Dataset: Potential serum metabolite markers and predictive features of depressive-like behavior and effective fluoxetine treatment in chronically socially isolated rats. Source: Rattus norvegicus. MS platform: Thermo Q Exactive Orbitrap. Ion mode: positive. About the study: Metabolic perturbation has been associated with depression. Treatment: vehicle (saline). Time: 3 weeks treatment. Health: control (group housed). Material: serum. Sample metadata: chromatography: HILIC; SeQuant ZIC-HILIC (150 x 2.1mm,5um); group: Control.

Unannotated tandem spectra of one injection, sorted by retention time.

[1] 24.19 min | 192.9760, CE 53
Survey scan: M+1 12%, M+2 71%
95.0333 49
107.9601 100
116.8478 50
140.1534 46

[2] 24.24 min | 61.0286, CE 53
59.3550 12
61.0289 100

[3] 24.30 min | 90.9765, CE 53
52.8468 47
52.9561 52
69.4560 52
73.0843 100
77.1507 49
78.5187 47
79.7626 47

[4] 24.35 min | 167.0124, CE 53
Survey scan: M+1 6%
53.3164 59
55.1708 61
57.4859 80
58.1183 63
71.9073 77
75.2769 100
75.5740 68
84.2561 73
88.8856 65
91.8147 70
113.7822 81
126.0187 93

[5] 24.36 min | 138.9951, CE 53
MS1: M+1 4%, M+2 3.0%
50.7871 85
58.4080 95
67.0535 92
67.9168 88
71.0069 91
73.7491 100
116.8227 90

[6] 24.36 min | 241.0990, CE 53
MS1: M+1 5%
91.9495 48
102.0807 43
119.8446 45
127.0126 93
128.0159 100
139.9980 47

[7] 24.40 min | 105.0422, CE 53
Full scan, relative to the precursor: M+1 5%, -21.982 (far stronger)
78.0516 100

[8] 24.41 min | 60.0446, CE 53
60.0448 22
60.0561 100
60.0812 31

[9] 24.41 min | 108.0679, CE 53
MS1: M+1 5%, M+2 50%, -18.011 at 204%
52.7697 100
54.7822 89
55.0638 89

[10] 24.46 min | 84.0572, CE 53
56.0500 100

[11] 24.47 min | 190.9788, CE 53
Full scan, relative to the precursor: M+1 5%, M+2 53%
54.1235 50
71.0684 50
77.4140 58
89.5117 61
105.9630 100
122.2447 62
141.7565 69
179.8472 58
183.6004 59

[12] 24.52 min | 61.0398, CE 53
55.2719 2
55.5453 2
61.0401 100

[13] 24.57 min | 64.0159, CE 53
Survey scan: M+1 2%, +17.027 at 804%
50.5038 91
52.4271 97
52.5221 86
52.6354 87
53.0021 84
53.0230 81
53.9159 84
53.9741 90
54.1903 97
55.0757 94
55.4659 83
56.6660 100
57.4727 89
57.8709 98
58.6402 99
61.0764 82
62.1356 97
62.2480 99

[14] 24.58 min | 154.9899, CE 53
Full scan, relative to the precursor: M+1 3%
51.3116 79
53.4118 86
59.0887 100
60.2898 93
67.5204 87
76.0350 100

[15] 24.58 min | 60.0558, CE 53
60.0449 24
60.0561 100
60.0812 29

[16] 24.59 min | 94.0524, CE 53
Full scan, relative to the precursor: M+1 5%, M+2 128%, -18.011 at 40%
51.8369 96
52.4407 95
65.1754 100
72.7698 96
74.5799 94

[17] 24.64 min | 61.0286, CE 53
51.8442 14
52.6329 12
56.8915 13
57.3601 14
61.0289 100

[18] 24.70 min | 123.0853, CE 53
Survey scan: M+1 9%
80.0497 89
81.0531 59
95.0683 36
96.0447 100
96.0718 40

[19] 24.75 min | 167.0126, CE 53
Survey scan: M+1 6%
64.0318 77
109.4091 80
144.6653 100

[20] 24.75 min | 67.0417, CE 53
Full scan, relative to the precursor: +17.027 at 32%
66.0342 61
67.0294 100

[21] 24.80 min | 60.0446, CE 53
60.0449 24
60.0561 100
60.0813 29

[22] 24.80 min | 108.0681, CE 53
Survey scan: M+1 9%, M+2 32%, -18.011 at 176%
50.6128 83
53.5012 86
72.9203 100

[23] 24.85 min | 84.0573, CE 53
51.2957 27
52.2227 28
56.0500 100
66.3388 28
68.4505 30
81.3414 39

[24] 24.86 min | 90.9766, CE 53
51.9907 60
65.2559 50
73.0844 100
78.6953 59
89.0842 55

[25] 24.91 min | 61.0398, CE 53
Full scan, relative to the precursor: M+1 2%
51.9918 3
61.0401 100

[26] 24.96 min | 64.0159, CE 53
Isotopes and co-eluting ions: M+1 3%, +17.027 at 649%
54.0002 100

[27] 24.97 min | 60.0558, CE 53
60.0449 29
60.0561 100
60.0812 35

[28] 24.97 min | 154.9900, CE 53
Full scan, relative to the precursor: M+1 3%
51.2120 58
75.6165 63
83.4359 68
90.9485 87
114.0914 100
121.7464 72

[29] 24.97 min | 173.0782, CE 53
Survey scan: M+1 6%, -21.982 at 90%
62.6247 68
68.8957 71
86.0970 68
173.0794 100

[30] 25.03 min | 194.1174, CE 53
58.0656 21
71.0737 17
107.0496 100
135.0446 30
194.1184 36

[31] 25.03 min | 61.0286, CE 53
61.0288 16
61.0401 100
61.0845 5

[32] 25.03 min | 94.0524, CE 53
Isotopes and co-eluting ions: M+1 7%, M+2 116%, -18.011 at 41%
54.0343 100

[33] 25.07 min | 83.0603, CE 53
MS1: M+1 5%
51.2831 31
83.0606 100

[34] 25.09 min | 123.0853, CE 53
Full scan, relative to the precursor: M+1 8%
80.0498 79
96.0450 100

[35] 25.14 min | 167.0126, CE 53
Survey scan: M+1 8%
107.0683 88
111.0631 87
116.0088 74
140.1549 100

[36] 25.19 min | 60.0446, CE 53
60.0449 27
60.0561 100
60.0813 29

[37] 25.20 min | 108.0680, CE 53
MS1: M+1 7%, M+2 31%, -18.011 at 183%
51.7611 89
66.0346 100
67.4096 80
68.6599 99
69.8152 99
71.4242 95
71.8477 99
86.1736 98

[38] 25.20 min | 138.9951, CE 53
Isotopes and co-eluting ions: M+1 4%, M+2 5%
65.0359 71
80.0186 89
92.1105 100
93.0449 94

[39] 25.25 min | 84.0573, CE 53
54.2013 29
56.0500 100
71.5564 29

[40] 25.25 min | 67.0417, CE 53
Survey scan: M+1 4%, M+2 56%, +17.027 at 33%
51.4503 91
58.0402 91
59.4632 100
64.1091 91

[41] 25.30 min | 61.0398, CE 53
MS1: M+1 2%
61.0289 16
61.0401 100
61.0847 4

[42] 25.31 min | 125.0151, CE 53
73.2853 100

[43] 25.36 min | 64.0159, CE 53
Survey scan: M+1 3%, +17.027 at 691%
50.5772 91
53.3084 100
57.7946 96
60.5817 80

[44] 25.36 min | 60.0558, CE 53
60.0449 25
60.0561 100
60.0812 33

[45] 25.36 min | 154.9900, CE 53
101.8431 88
147.2032 100
148.7373 91

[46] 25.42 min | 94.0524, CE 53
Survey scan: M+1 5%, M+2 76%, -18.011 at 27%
54.0344 100
62.9393 78
91.9501 91

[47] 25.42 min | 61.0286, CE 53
51.2517 15
58.0676 22
61.0287 100

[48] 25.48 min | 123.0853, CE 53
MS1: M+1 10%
69.0213 35
80.0498 100
81.0528 53
96.0447 86

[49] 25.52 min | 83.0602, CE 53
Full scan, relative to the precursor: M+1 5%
56.0500 100

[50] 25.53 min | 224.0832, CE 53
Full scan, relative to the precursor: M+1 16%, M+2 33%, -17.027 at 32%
55.9349 9
56.9428 93
72.9374 88
79.9626 7
90.9479 13
113.9638 40
116.0625 8
125.0157 100
128.0623 10
131.9747 27
141.9588 7
154.9908 9
159.9698 14
179.0627 8
182.9859 9
185.9558 7
207.0579 16
224.0833 13

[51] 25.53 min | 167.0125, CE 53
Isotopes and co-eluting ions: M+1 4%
55.7037 91
63.0460 72
68.1226 100
78.2036 85
78.2528 78
85.2694 83
127.0138 100
147.7252 92
162.9629 89

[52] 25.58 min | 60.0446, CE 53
60.0449 26
60.0561 100
60.0813 34

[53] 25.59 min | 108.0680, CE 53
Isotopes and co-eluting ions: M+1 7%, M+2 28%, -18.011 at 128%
56.8912 75
74.9820 73
82.9222 76
93.0450 100

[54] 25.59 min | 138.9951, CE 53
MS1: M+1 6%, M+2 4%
66.9890 80
93.0453 100
98.0876 83
110.0864 92
123.8553 83
125.0909 83
126.1540 79

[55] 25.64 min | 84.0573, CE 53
51.2047 36
56.0500 100
72.5765 43
73.1114 39

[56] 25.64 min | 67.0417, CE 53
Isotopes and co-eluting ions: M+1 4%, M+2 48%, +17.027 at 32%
50.2895 76
51.8379 83
51.8702 81
52.9403 76
57.8328 72
59.0028 85
65.4905 83
67.0417 100

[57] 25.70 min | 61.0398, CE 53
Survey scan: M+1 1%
60.9348 3
61.0289 14
61.0401 100
61.0846 4

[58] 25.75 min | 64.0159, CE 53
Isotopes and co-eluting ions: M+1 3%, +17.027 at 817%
56.6381 98
59.7257 100

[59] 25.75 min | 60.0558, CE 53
60.0449 25
60.0561 100
60.0813 29

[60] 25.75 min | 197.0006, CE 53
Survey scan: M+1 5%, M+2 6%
53.9381 51
64.7000 54
72.9373 100
78.1944 57
100.8620 63

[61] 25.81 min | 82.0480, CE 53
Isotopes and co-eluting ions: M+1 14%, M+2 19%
70.9049 100

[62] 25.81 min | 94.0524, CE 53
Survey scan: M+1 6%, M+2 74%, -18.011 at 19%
50.3627 95
50.9968 100

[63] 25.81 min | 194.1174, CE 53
58.0654 30
102.0126 30
105.0505 28
107.0496 100
135.0450 65
194.1187 43

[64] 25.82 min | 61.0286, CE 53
52.9865 100

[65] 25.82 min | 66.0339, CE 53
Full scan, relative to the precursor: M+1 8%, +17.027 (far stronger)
51.4513 5
56.7964 6
66.0343 100

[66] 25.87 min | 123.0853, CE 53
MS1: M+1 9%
80.0498 81
91.9500 100
91.9945 65
96.0446 98

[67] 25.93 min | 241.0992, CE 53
50.0096 42
127.0127 100
128.0162 86
128.1271 51
152.9267 62
195.1039 55

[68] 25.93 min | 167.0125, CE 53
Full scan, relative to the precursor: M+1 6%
52.3202 58
66.8084 80
74.1433 70
97.2468 76
97.9763 80
104.5912 100
122.9200 91
124.4527 76

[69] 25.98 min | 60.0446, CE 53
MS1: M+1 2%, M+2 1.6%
60.0449 27
60.0561 100
60.0812 31

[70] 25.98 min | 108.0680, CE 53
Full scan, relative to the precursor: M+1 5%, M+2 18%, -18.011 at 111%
53.0366 82
81.7500 100

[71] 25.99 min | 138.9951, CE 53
93.0447 89
100.9926 91
105.0236 98
136.0196 100

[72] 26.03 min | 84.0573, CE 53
52.0211 37
56.0499 100

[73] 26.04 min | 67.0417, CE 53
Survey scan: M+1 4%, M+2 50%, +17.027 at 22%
54.9212 100
55.0812 91

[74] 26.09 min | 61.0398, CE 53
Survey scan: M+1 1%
61.0401 100
61.0622 3
61.0845 6
